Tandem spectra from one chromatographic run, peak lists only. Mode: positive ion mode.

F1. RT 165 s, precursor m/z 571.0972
156.0111=0.048
271.0286=0.035
279.0960=0.029
293.0141=0.197
293.1413=0.049
294.0143=0.049
295.1164=0.062
301.0715=1.000
302.0742=0.170
303.0678=0.034
344.9941=0.028
363.0095=0.051

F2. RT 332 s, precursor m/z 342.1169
97.0665=0.025
135.1181=0.027
149.0573=0.031
151.0720=0.030
158.0975=0.029
184.1124=0.106
212.1046=0.148
213.1077=0.037
240.0697=0.026
241.0675=0.025
258.0795=0.063
268.0963=1.000
269.0973=0.163
270.1093=0.028
276.0927=0.072
280.0639=0.100
286.1091=0.084
294.1039=0.081
298.0745=0.056
299.0802=0.037
314.0860=0.168
316.0872=0.114
319.0923=0.051
328.1002=0.119
333.1125=0.067
334.0977=0.175
335.0931=0.034
342.1154=0.199

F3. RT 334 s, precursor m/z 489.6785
268.0963=0.486
269.0985=0.068
276.0914=0.047
286.1081=0.056
294.1024=0.035
298.0766=0.047
301.0958=0.021
305.0793=0.040
314.0864=0.377
315.0906=0.042
316.0878=0.060
319.0987=0.117
328.1023=0.628
329.1073=0.050
333.1132=0.312
334.0973=0.083
335.1014=0.030
342.0701=0.030
342.1175=1.000
343.1195=0.125
344.1139=0.030
360.0771=0.030
370.0970=0.031
378.0893=0.040
388.1068=0.129
489.6788=0.034

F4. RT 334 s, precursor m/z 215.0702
103.0052=0.062
121.0175=0.103
123.0797=0.078
156.0836=0.109
184.1118=1.000
185.1131=0.115
212.0748=0.053
212.1070=0.681
213.1093=0.196

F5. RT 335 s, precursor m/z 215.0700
82.9823=0.065
123.0818=0.086
156.0835=0.094
157.0141=0.065
184.1123=1.000
185.1155=0.220
212.1070=0.812
213.1120=0.120

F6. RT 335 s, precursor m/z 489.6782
97.0646=0.068
123.0417=0.073
137.0592=0.038
139.0057=0.037
157.0210=0.046
209.0755=0.056
223.0940=0.040
268.0583=0.034
268.0969=0.582
269.1011=0.090
276.0954=0.059
286.1075=0.038
294.1012=0.039
297.1271=0.039
305.0833=0.082
314.0867=0.458
315.0959=0.069
319.0943=0.220
319.7993=0.043
328.1012=0.687
329.1052=0.055
333.1109=0.433
334.0970=0.128
336.1236=0.089
342.0722=0.051
342.1167=1.000
343.1196=0.140
344.1086=0.037
370.0963=0.082
378.0869=0.044
388.1065=0.177
389.1096=0.047
489.6784=0.059

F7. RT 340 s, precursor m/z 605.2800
123.0406=0.241
137.0574=0.101
163.0710=0.049
195.1024=0.061
197.0774=0.156
211.0957=0.060
237.1129=0.044
251.1258=0.061
253.1047=0.069
267.1177=0.043
311.1469=0.058
326.1053=0.043
336.1222=1.000
337.1276=0.147
339.1844=0.056
341.1501=0.056
415.1965=0.047

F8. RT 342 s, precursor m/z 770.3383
123.0412=0.061
123.0772=0.051
137.0561=0.123
171.0359=0.037
193.0827=0.035
225.1100=0.032
237.1072=0.032
255.1246=0.042
267.1226=0.047
269.1332=0.043
295.1497=0.031
311.1374=0.033
336.1187=1.000
337.1235=0.153
338.1254=0.064
349.1626=0.040
383.1709=0.032
393.1933=0.033
455.2245=0.082
457.2011=0.042

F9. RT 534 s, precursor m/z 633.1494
123.0413=0.316
123.0801=0.108
137.0579=0.411
139.0742=0.084
165.0497=0.075
177.0860=0.075
179.0663=0.124
181.0855=0.150
183.0613=0.107
195.0959=0.094
197.0768=0.274
209.0772=0.138
211.0894=0.065
235.1337=0.138
237.1085=0.211
239.1268=0.107
253.1037=0.097
253.1379=0.067
255.1191=0.113
263.1270=0.065
267.1184=0.078
271.1141=0.093
295.1503=0.156
297.1291=0.090
300.0616=0.072
309.1635=0.072
313.1622=0.083
325.1613=0.079
327.1423=0.082
329.1570=0.394
356.0666=0.080
357.0656=0.067
387.1970=0.069
631.3253=0.220
631.4891=0.148
633.1501=1.000

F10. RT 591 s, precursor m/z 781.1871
123.0418=0.173
137.0575=0.080
165.0544=0.049
179.0698=0.051
181.0835=0.064
183.0621=0.053
193.0844=0.080
195.0996=0.067
197.0766=0.106
209.0768=0.057
211.0921=0.056
221.1113=0.068
223.0978=0.071
237.1073=0.078
239.1236=0.042
251.1262=0.079
255.1188=0.084
265.1063=0.057
267.1207=0.073
269.1355=0.086
295.1544=0.076
311.1480=0.041
313.1579=0.053
329.1575=0.068
355.0663=0.088
356.0734=0.040
369.1883=0.060
413.1708=0.048
415.1833=0.057
435.2054=0.040
437.2385=0.040
439.2232=0.047
455.2215=0.047
779.4114=0.053
779.5073=0.043
781.1870=1.000

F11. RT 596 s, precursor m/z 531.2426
121.0618=0.121
123.0412=0.644
123.0807=0.100
137.0577=0.337
165.0510=0.123
179.0680=0.231
179.1016=0.131
181.0830=0.282
183.0641=0.104
191.0674=0.090
193.0813=0.110
195.0977=0.142
197.0795=0.253
207.0973=0.087
209.0777=0.150
211.0928=0.208
223.0925=0.074
235.1292=0.108
237.1080=0.137
239.0901=0.116
239.1234=0.070
251.1260=0.092
253.1056=0.098
253.1388=0.102
255.1200=0.306
267.1188=0.097
271.1148=0.084
283.1112=0.097
293.1362=0.089
295.1481=0.088
309.1695=0.086
325.1653=0.086
329.1555=0.109
403.1955=0.076
529.2670=0.203
529.4596=1.000

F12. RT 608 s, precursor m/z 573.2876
121.0618=0.164
123.0413=1.000
137.0566=0.588
138.0643=0.148
163.0697=0.160
177.0881=0.219
179.0677=0.218
179.1024=0.252
181.0833=0.828
183.0631=0.312
193.0832=0.250
195.0977=0.542
197.0781=0.524
209.0767=0.364
211.0968=0.259
223.0947=0.221
225.0729=0.214
237.1083=0.341
237.1441=0.178
239.0904=0.180
251.0906=0.166
251.1280=0.145
253.1033=0.174
253.1396=0.195
255.1205=0.628
267.1190=0.261
269.1347=0.157
295.1544=0.328
311.1426=0.318
313.1618=0.299
325.1606=0.175
329.1562=0.686
571.2815=0.170
571.3107=0.195
571.4678=0.223
573.2950=0.370

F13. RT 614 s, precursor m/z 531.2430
121.0649=0.121
123.0409=1.000
137.0566=0.442
139.0725=0.138
151.0735=0.140
165.0493=0.166
179.0672=0.400
179.1038=0.165
181.0818=0.534
183.0651=0.158
193.0834=0.176
195.0987=0.305
197.0784=0.455
209.0775=0.229
211.0929=0.412
223.0940=0.177
237.1097=0.336
237.1473=0.112
239.1275=0.144
251.1244=0.216
253.1018=0.142
255.1218=0.440
267.1194=0.289
269.1347=0.260
281.1355=0.129
283.1174=0.231
285.1272=0.123
295.1482=0.144
311.1496=0.183
313.1629=0.140
339.1746=0.114
473.3635=0.129
529.2623=0.171
529.3022=0.131
529.4216=0.256
529.4532=0.374

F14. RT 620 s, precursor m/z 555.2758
121.0616=0.178
123.0418=1.000
137.0586=0.423
138.0625=0.156
165.0535=0.166
177.0866=0.149
179.0680=0.263
179.1041=0.243
181.0834=0.602
183.0620=0.193
193.0829=0.356
195.0981=0.389
197.0778=0.305
205.0819=0.135
209.0791=0.276
221.1137=0.182
223.0916=0.290
235.1276=0.162
237.1089=0.416
239.1225=0.153
251.1292=0.306
253.1071=0.147
255.1202=0.311
267.1207=0.139
277.1388=0.135
293.1721=0.148
295.1145=0.263
295.1500=0.370
309.1653=0.168
311.1475=0.204
325.1605=0.252
329.1587=0.166
351.1757=0.155
552.6357=0.182
553.2917=0.276
555.2838=0.201

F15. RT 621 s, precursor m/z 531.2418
121.0619=0.130
123.0417=1.000
123.0793=0.151
137.0572=0.401
139.0734=0.165
151.0731=0.112
165.0526=0.146
179.0680=0.270
181.0839=0.438
183.0626=0.225
193.0842=0.159
195.0988=0.216
197.0784=0.485
207.0970=0.117
209.0749=0.302
211.0932=0.368
223.0943=0.116
237.1098=0.193
253.1021=0.187
253.1419=0.115
255.1189=0.797
267.1222=0.159
269.1342=0.161
283.1119=0.141
295.1533=0.121
307.1554=0.128
309.1314=0.129
311.1483=0.137
325.1615=0.137
329.1583=0.137
341.1595=0.193
473.3266=0.119
529.2664=0.230
529.4201=0.250
529.4601=0.230
531.2476=0.129

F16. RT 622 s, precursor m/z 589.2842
121.0653=0.130
123.0416=1.000
137.0571=0.612
179.0668=0.220
181.0830=0.736
183.0666=0.262
193.0857=0.305
195.0999=0.472
197.0788=0.397
209.0766=0.385
210.0832=0.134
211.0948=0.413
212.0949=0.154
223.0941=0.149
237.1108=0.317
239.1248=0.129
251.1246=0.307
253.1054=0.211
253.1391=0.218
255.1207=0.654
267.1216=0.225
269.1367=0.212
271.1155=0.134
283.1137=0.171
293.1322=0.132
295.1567=0.224
297.1305=0.166
309.1704=0.133
311.1449=0.282
313.1589=0.174
325.1239=0.140
329.1591=0.495
341.1581=0.178
349.2032=0.135
587.3002=0.346
587.4453=0.267

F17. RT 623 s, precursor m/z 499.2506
121.0613=0.185
123.0414=1.000
137.0564=0.333
138.0633=0.173
163.0712=0.216
165.0515=0.155
177.0879=0.270
179.0678=0.231
179.1046=0.259
181.0830=0.595
183.0623=0.297
193.0831=0.272
195.0986=0.331
197.0763=0.446
207.0984=0.149
209.0771=0.238
221.1150=0.304
223.0961=0.189
235.0902=0.136
235.1309=0.198
237.1084=0.475
239.1237=0.210
251.0869=0.135
251.1260=0.275
253.1042=0.222
253.1383=0.163
255.1201=0.374
267.1202=0.176
295.1507=0.325
309.1660=0.167
311.1455=0.229
367.1795=0.162
369.1869=0.153
497.2406=0.161
497.2711=0.234
499.2488=0.223

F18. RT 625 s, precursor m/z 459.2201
95.0476=0.108
121.0632=0.266
123.0415=1.000
123.0814=0.109
125.0601=0.100
137.0582=0.777
139.0719=0.123
164.0796=0.111
165.0500=0.196
177.0885=0.135
179.0659=0.202
179.1055=0.121
181.0828=0.592
183.0618=0.422
191.0702=0.127
193.0851=0.184
195.0992=0.182
197.0769=0.581
209.0783=0.239
211.0890=0.140
221.1164=0.104
223.0937=0.294
225.0749=0.104
237.1087=0.144
239.0875=0.113
251.0904=0.124
253.1075=0.200
253.1427=0.104
255.1202=0.579
256.1239=0.106
267.1184=0.177
269.1348=0.336
309.1660=0.105
329.1553=0.290
403.2789=0.114
457.2445=0.310

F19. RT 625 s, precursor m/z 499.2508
121.0611=0.160
123.0420=1.000
137.0578=0.310
165.0540=0.275
179.0693=0.245
179.1032=0.313
181.0826=0.761
182.0862=0.137
183.0613=0.373
193.0827=0.320
195.0968=0.328
197.0761=0.216
209.0780=0.342
213.1059=0.153
221.1140=0.198
223.0936=0.343
235.0935=0.139
235.1300=0.271
237.1080=0.529
237.1444=0.185
239.0858=0.167
239.1277=0.142
251.1258=0.302
253.1032=0.265
253.1401=0.136
255.1203=0.366
267.1196=0.276
293.1383=0.224
295.1515=0.415
309.1663=0.224
311.1484=0.255
325.1650=0.166
369.1889=0.143
497.2365=0.139
497.2757=0.251
499.2569=0.329

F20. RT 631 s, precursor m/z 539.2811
121.0626=0.158
123.0410=1.000
137.0571=0.304
153.0519=0.218
165.0521=0.235
177.0890=0.311
179.0671=0.298
179.1064=0.216
181.0828=0.718
183.0614=0.179
193.0819=0.432
195.0996=0.408
197.0777=0.659
209.0792=0.464
211.0933=0.251
221.1155=0.302
223.0921=0.482
235.1281=0.299
237.1079=0.573
239.0919=0.226
251.1247=0.312
267.1201=0.338
269.1361=0.161
277.1417=0.203
279.1164=0.271
282.2818=0.177
283.1140=0.250
293.1351=0.261
293.1702=0.182
295.1516=0.547
307.1528=0.168
335.1844=0.166
349.1923=0.168
537.2593=0.503
537.3334=0.260
539.2798=0.490

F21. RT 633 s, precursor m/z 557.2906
121.0616=0.277
123.0415=0.972
137.0566=0.454
139.0728=0.289
165.0526=0.173
177.0873=0.223
179.0665=0.236
181.0841=1.000
183.0601=0.223
193.0831=0.273
195.1002=0.478
197.0768=0.633
209.0775=0.403
211.0929=0.419
223.0933=0.329
235.1312=0.246
237.1097=0.669
237.1465=0.167
253.1107=0.193
255.1199=0.453
267.1173=0.374
269.1364=0.184
277.1417=0.218
279.1195=0.207
295.1501=0.306
307.1494=0.213
309.1314=0.176
309.1656=0.205
311.1434=0.356
313.1610=0.267
325.1575=0.185
329.1584=0.216
369.1899=0.175
554.5467=0.165
555.2805=0.271
557.2857=0.338

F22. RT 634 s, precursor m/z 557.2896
121.0629=0.163
123.0411=1.000
137.0576=0.207
138.0617=0.170
164.0806=0.172
177.0887=0.261
179.0689=0.224
179.1040=0.156
181.0826=0.638
193.0834=0.263
195.0975=0.657
197.0769=0.548
209.0787=0.336
211.0921=0.154
223.0936=0.309
235.1300=0.306
237.1086=0.490
251.1203=0.198
253.1064=0.346
253.1376=0.195
255.1201=0.338
267.1176=0.212
271.1096=0.143
293.1330=0.232
293.1732=0.176
295.1146=0.189
295.1507=0.450
297.1329=0.165
307.1496=0.220
309.1699=0.199
311.1456=0.327
313.1598=0.185
329.1570=0.154
351.1790=0.156
555.2807=0.277
557.2970=0.275

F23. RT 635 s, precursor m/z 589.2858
121.0619=0.176
123.0413=1.000
137.0570=0.458
139.0724=0.189
179.0687=0.291
181.0832=0.597
182.0872=0.178
183.0645=0.233
193.0840=0.180
195.0998=0.373
197.0791=0.502
209.0791=0.278
211.0939=0.300
223.0945=0.261
237.1103=0.417
239.1224=0.175
251.1244=0.274
253.1049=0.169
253.1404=0.266
255.1195=0.701
267.1188=0.242
269.1354=0.231
271.1163=0.161
283.1135=0.373
295.1521=0.164
311.1459=0.291
313.1616=0.243
325.1600=0.161
329.1552=0.624
345.1521=0.196
587.2957=0.246
587.3864=0.213
587.4351=0.170
587.4645=0.220
587.4954=0.287
587.5411=0.215

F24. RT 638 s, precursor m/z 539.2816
123.0413=1.000
137.0576=0.263
165.0501=0.173
177.0865=0.295
179.0674=0.280
179.1046=0.201
181.0824=0.509
193.0830=0.485
195.0989=0.457
197.0770=0.294
209.0778=0.251
211.0953=0.253
223.0923=0.447
235.1287=0.228
237.1090=0.578
237.1443=0.181
249.1092=0.212
251.1251=0.512
253.1387=0.180
265.1054=0.172
267.1205=0.288
279.1534=0.212
283.1121=0.194
293.1348=0.232
295.1139=0.231
295.1530=0.540
307.1513=0.342
309.1341=0.177
309.1620=0.201
335.1832=0.170
349.1966=0.186
351.1766=0.245
353.1944=0.203
407.2040=0.186
537.3055=0.432
539.2801=0.396

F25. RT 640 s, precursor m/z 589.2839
121.0610=0.158
123.0411=1.000
137.0566=0.614
177.0904=0.189
179.0682=0.331
179.1036=0.245
181.0839=0.696
183.0648=0.267
193.0847=0.294
195.0991=0.443
197.0782=0.732
209.0772=0.394
211.0911=0.327
221.1143=0.167
223.0955=0.162
237.1089=0.394
251.1254=0.178
253.1005=0.207
253.1379=0.171
255.1205=0.579
267.1187=0.197
269.1359=0.280
271.1113=0.215
295.1477=0.176
309.1321=0.171
311.1476=0.215
325.1615=0.265
327.1408=0.152
329.1545=0.647
330.1596=0.157
343.1706=0.178
587.2985=0.205
587.3660=0.153
587.4254=0.197
587.4993=0.269
589.2783=0.198

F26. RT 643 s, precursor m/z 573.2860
121.0640=0.234
123.0414=1.000
137.0572=0.637
139.0715=0.193
165.0508=0.170
179.0671=0.235
181.0831=0.676
183.0629=0.171
193.0847=0.251
195.0978=0.592
197.0774=0.602
209.0775=0.270
211.0959=0.182
221.1139=0.141
223.0915=0.368
235.1285=0.189
237.1079=0.442
239.1213=0.172
251.1257=0.192
253.1050=0.190
253.1403=0.338
255.1200=0.476
269.1337=0.233
283.1149=0.184
295.1501=0.373
307.1516=0.154
309.1689=0.171
311.1479=0.267
313.1615=0.337
325.1591=0.188
329.1562=0.507
341.1545=0.175
571.2762=0.201
571.3104=0.207
571.5028=0.301
573.2919=0.333

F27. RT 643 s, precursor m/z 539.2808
121.0610=0.224
123.0417=1.000
137.0565=0.465
163.0723=0.250
165.0524=0.166
179.0668=0.229
179.1059=0.289
181.0826=0.709
183.0648=0.200
193.0813=0.309
195.0981=0.570
197.0772=0.349
205.0844=0.167
209.0781=0.168
221.1128=0.254
223.0950=0.426
235.1284=0.494
237.1088=0.635
239.0867=0.176
239.1286=0.220
251.1252=0.199
253.1059=0.203
255.1176=0.194
265.1048=0.171
277.1396=0.194
279.1537=0.176
295.1500=0.478
307.1487=0.165
309.1343=0.167
309.1624=0.203
349.1945=0.217
351.1774=0.198
353.1962=0.237
537.2571=0.223
537.3076=0.213
539.2789=0.277

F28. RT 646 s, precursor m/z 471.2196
121.0620=0.187
123.0415=1.000
137.0580=0.469
139.0732=0.137
163.0716=0.144
165.0499=0.123
179.0692=0.181
179.1058=0.183
181.0840=0.509
183.0606=0.132
193.0798=0.279
195.0975=0.182
197.0775=0.465
207.1005=0.201
209.0787=0.583
211.0938=0.109
221.1169=0.219
223.0939=0.322
235.1277=0.123
237.1095=0.234
237.1468=0.128
251.0884=0.147
251.1254=0.135
253.1418=0.174
255.1182=0.289
265.1022=0.122
265.1442=0.127
267.1209=0.409
269.1345=0.139
279.1188=0.132
283.1169=0.205
311.1491=0.182
339.1439=0.108
417.2921=0.106
469.2397=0.238
469.3101=0.248

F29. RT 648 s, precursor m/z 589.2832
123.0415=1.000
137.0567=0.796
138.0657=0.265
165.0536=0.167
181.0842=0.789
183.0632=0.227
193.0832=0.253
195.0985=0.515
197.0785=0.556
209.0801=0.339
211.0952=0.520
223.0953=0.239
235.1294=0.206
237.1086=0.353
239.1273=0.252
251.1244=0.252
253.1016=0.288
253.1423=0.230
255.1195=0.613
267.1194=0.235
269.1349=0.251
271.1117=0.225
281.1351=0.217
283.1135=0.165
295.1192=0.170
305.1339=0.172
311.1464=0.261
327.1390=0.200
327.1798=0.169
329.1550=0.750
341.1548=0.182
587.3117=0.218
587.4265=0.271
587.4577=0.256
587.5483=0.230
589.2900=0.217

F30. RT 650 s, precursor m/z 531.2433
121.0618=0.151
123.0418=1.000
124.0466=0.164
137.0574=0.340
151.0713=0.127
165.0522=0.174
177.0897=0.149
179.0685=0.314
181.0831=0.398
183.0615=0.377
193.0828=0.290
195.0985=0.267
197.0778=0.554
209.0764=0.423
211.0930=0.329
221.1141=0.237
223.0906=0.164
235.1267=0.147
237.1095=0.285
239.0882=0.197
239.1247=0.139
251.1249=0.185
255.1204=0.707
265.1060=0.132
267.1192=0.310
271.1121=0.146
283.1170=0.175
295.1501=0.134
311.1422=0.187
329.1562=0.185
343.1745=0.206
529.2687=0.236
529.3129=0.184
529.4176=0.158
529.4515=0.209
531.2459=0.136

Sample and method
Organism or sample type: Ceratotherium simum simum
Instrument: maXis
Preparation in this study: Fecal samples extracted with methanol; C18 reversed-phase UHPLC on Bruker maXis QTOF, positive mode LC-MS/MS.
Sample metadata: material: standard mix; run type: standard; extract: methanol; method: C18 UHPLC, Bruker maXis QTOF, positive mode
Title: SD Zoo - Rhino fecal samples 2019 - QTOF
